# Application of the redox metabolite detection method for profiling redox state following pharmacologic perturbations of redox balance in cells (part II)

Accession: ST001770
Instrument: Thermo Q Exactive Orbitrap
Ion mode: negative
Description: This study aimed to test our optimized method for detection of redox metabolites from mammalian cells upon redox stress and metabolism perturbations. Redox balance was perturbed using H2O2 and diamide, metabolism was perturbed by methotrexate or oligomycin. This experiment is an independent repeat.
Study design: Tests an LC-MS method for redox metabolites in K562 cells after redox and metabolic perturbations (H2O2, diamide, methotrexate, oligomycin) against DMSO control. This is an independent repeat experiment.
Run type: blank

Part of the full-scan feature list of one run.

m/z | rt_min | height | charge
123.009 | 11.72 | 1.8e4 | -
362.878 | 11.72 | 1.6e4 | -
222.930 | 11.72 | 1.6e4 | -
295.138 | 11.72 | 1.3e4 | -
340.897 | 11.72 | 1.3e4 | -
208.935 | 11.75 | 2.3e4 | -
313.903 | 11.75 | 2.1e4 | -
322.863 | 11.75 | 1.7e4 | -
213.077 | 11.75 | 1.6e4 | -
458.859 | 11.75 | 1.3e4 | -
265.910 | 11.75 | 1.3e4 | -
322.899 | 11.77 | 1.3e4 | -
138.942 | 11.79 | 2.8e4 | -
125.024 | 11.79 | 2.3e4 | -
203.056 | 11.79 | 1.5e4 | -
466.988 | 11.79 | 1.5e4 | -
313.165 | 11.79 | 1.3e4 | -
167.108 | 11.79 | 1.3e4 | -
80.012 | 11.79 | 1.3e4 | -
103.040 | 11.83 | 2.2e4 | -
166.015 | 11.83 | 2.0e4 | -
187.061 | 11.83 | 1.9e4 | -
201.077 | 11.83 | 1.8e4 | -
114.020 | 11.83 | 1.7e4 | -
112.986 | 11.83 | 1.7e4 | -
83.014 | 11.83 | 1.5e4 | -
264.928 | 11.83 | 1.4e4 | -
371.967 | 11.83 | 1.3e4 | -
173.978 | 11.86 | 2.5e4 | -
72.993 | 11.86 | 2.0e4 | -
304.901 | 11.86 | 1.8e4 | -
213.143 | 11.86 | 1.7e4 | -
309.893 | 11.86 | 1.7e4 | -
189.955 | 11.86 | 1.7e4 | -
93.019 | 11.86 | 1.5e4 | -
149.010 | 11.86 | 1.4e4 | -
236.915 | 11.86 | 1.3e4 | -
232.900 | 11.86 | 1.3e4 | -
163.113 | 11.86 | 1.3e4 | -
370.862 | 11.90 | 2.2e4 | -
116.072 | 11.90 | 2.2e4 | -
168.961 | 11.90 | 1.9e4 | -
134.973 | 11.90 | 1.9e4 | -
376.861 | 11.90 | 1.9e4 | -
298.872 | 11.90 | 1.8e4 | -
174.041 | 11.90 | 1.6e4 | -
354.879 | 11.90 | 1.3e4 | -
298.157 | 11.90 | 1.3e4 | -
225.150 | 11.90 | 1.3e4 | -
274.925 | 11.92 | 1.5e4 | -
111.020 | 11.94 | 2.9e4 | -
239.923 | 11.94 | 1.7e4 | -
126.020 | 11.94 | 1.6e4 | -
156.067 | 11.94 | 1.5e4 | -
312.915 | 11.97 | 1.9e4 | -
172.917 | 11.97 | 1.8e4 | -
114.020 | 11.97 | 1.8e4 | -
142.051 | 11.97 | 1.5e4 | -
251.165 | 11.97 | 1.4e4 | -
223.077 | 11.97 | 1.3e4 | -
297.244 | 11.97 | 1.3e4 | -
255.901 | 12.01 | 1.8e4 | -
316.882 | 12.01 | 1.6e4 | -
100.040 | 12.01 | 1.5e4 | -
297.885 | 12.05 | 2.3e4 | -
213.143 | 12.05 | 2.0e4 | -
93.018 | 12.05 | 2.0e4 | -
278.881 | 12.05 | 1.8e4 | -
173.046 | 12.05 | 1.8e4 | -
96.009 | 12.05 | 1.6e4 | -
372.857 | 12.05 | 1.4e4 | -
170.082 | 12.08 | 2.7e4 | -
166.041 | 12.08 | 1.9e4 | -
274.916 | 12.08 | 1.7e4 | -
260.873 | 12.08 | 1.6e4 | -
378.888 | 12.08 | 1.3e4 | -
83.014 | 12.08 | 1.3e4 | -
216.910 | 12.12 | 2.6e4 | -
93.019 | 12.12 | 2.0e4 | -
201.113 | 12.12 | 1.7e4 | -
234.923 | 12.12 | 1.7e4 | -
340.887 | 12.12 | 1.7e4 | -
234.933 | 12.12 | 1.6e4 | -
112.040 | 12.12 | 1.6e4 | -
292.905 | 12.12 | 1.6e4 | -
74.033 | 12.12 | 1.5e4 | -
327.181 | 12.12 | 1.5e4 | -
210.908 | 12.12 | 1.4e4 | -
248.922 | 12.15 | 2.1e4 | -
322.890 | 12.15 | 2.0e4 | -
98.956 | 12.15 | 1.8e4 | -
290.894 | 12.15 | 1.8e4 | -
238.901 | 12.15 | 1.6e4 | -
119.035 | 12.15 | 1.6e4 | -
132.030 | 12.15 | 1.5e4 | -
172.106 | 12.15 | 1.4e4 | -
93.001 | 12.15 | 1.4e4 | -
221.182 | 12.15 | 1.3e4 | -
153.092 | 12.19 | 1.9e4 | -
86.025 | 12.19 | 1.9e4 | -
100.973 | 12.19 | 1.8e4 | -
382.845 | 12.19 | 1.7e4 | -
308.048 | 12.19 | 1.4e4 | -
305.922 | 12.19 | 1.3e4 | -
258.921 | 12.19 | 1.3e4 | -
235.182 | 12.19 | 1.3e4 | -
430.818 | 12.21 | 1.3e4 | -
216.935 | 12.23 | 2.5e4 | -
211.134 | 12.23 | 2.4e4 | -
135.945 | 12.23 | 2.0e4 | -
177.129 | 12.23 | 2.0e4 | -
274.925 | 12.23 | 1.9e4 | -
143.035 | 12.23 | 1.8e4 | -
322.899 | 12.23 | 1.8e4 | -
92.026 | 12.23 | 1.7e4 | -
324.854 | 12.23 | 1.7e4 | -
314.887 | 12.23 | 1.7e4 | -
134.973 | 12.23 | 1.6e4 | -
251.165 | 12.23 | 1.5e4 | -
386.837 | 12.23 | 1.4e4 | -
306.918 | 12.23 | 1.3e4 | -
150.960 | 12.23 | 1.3e4 | -
187.061 | 12.26 | 1.9e4 | -
319.874 | 12.26 | 1.6e4 | -
309.878 | 12.26 | 1.4e4 | -
364.846 | 12.30 | 2.2e4 | -
223.077 | 12.30 | 1.7e4 | -
141.056 | 12.30 | 1.6e4 | -
304.901 | 12.30 | 1.3e4 | -
312.915 | 12.34 | 2.0e4 | -
112.986 | 12.34 | 2.0e4 | -
416.843 | 12.34 | 1.7e4 | -
256.947 | 12.34 | 1.4e4 | -
431.031 | 12.34 | 1.4e4 | -
294.912 | 12.34 | 1.3e4 | -
112.988 | 12.34 | 1.3e4 | -
109.041 | 12.37 | 2.4e4 | -
134.865 | 12.37 | 2.3e4 | -
174.954 | 12.37 | 1.9e4 | -
117.056 | 12.37 | 1.9e4 | -
222.930 | 12.37 | 1.5e4 | -
235.182 | 12.37 | 1.3e4 | -
131.072 | 12.41 | 2.3e4 | -
116.072 | 12.41 | 2.2e4 | -
103.040 | 12.41 | 1.9e4 | -
199.134 | 12.41 | 1.8e4 | -
166.015 | 12.41 | 1.8e4 | -
127.004 | 12.41 | 1.8e4 | -
174.041 | 12.41 | 1.7e4 | -
410.886 | 12.41 | 1.5e4 | -
235.954 | 12.41 | 1.5e4 | -
176.028 | 12.41 | 1.4e4 | -
258.921 | 12.41 | 1.4e4 | -
314.899 | 12.41 | 1.4e4 | -
306.885 | 12.41 | 1.3e4 | -
105.046 | 12.45 | 2.5e4 | -
114.020 | 12.45 | 2.0e4 | -
119.035 | 12.45 | 1.8e4 | -
170.102 | 12.45 | 1.7e4 | -
135.012 | 12.45 | 1.6e4 | -
232.925 | 12.48 | 2.4e4 | -
127.040 | 12.48 | 2.2e4 | -
74.025 | 12.48 | 2.0e4 | -
100.040 | 12.48 | 1.8e4 | -
298.904 | 12.48 | 1.5e4 | -
121.066 | 12.48 | 1.5e4 | -
140.035 | 12.48 | 1.3e4 | -
116.929 | 12.52 | 2.5e4 | -
223.077 | 12.52 | 1.9e4 | -
208.935 | 12.52 | 1.7e4 | -
167.024 | 12.52 | 1.7e4 | -
308.883 | 12.52 | 1.7e4 | -
297.886 | 12.52 | 1.6e4 | -
207.103 | 12.52 | 1.5e4 | -
294.912 | 12.52 | 1.4e4 | -
199.098 | 12.56 | 2.7e4 | -
292.906 | 12.56 | 1.6e4 | -
192.103 | 12.56 | 1.5e4 | -
265.910 | 12.56 | 1.4e4 | -
322.919 | 12.56 | 1.3e4 | -
238.889 | 12.59 | 2.9e4 | -
434.843 | 12.59 | 2.5e4 | -
136.940 | 12.59 | 2.0e4 | -
100.973 | 12.59 | 1.8e4 | -
177.129 | 12.59 | 1.6e4 | -
426.862 | 12.59 | 1.6e4 | -
235.182 | 12.59 | 1.4e4 | -
190.952 | 12.59 | 1.3e4 | -
309.174 | 12.59 | 1.3e4 | -
297.244 | 12.63 | 2.5e4 | -
143.035 | 12.63 | 2.2e4 | -
274.925 | 12.63 | 1.6e4 | -
316.883 | 12.63 | 1.6e4 | -
210.918 | 12.63 | 1.6e4 | -
221.182 | 12.63 | 1.6e4 | -
207.012 | 12.63 | 1.6e4 | -
142.051 | 12.63 | 1.5e4 | -
125.097 | 12.63 | 1.3e4 | -
134.982 | 12.67 | 1.7e4 | -
410.886 | 12.67 | 1.6e4 | -
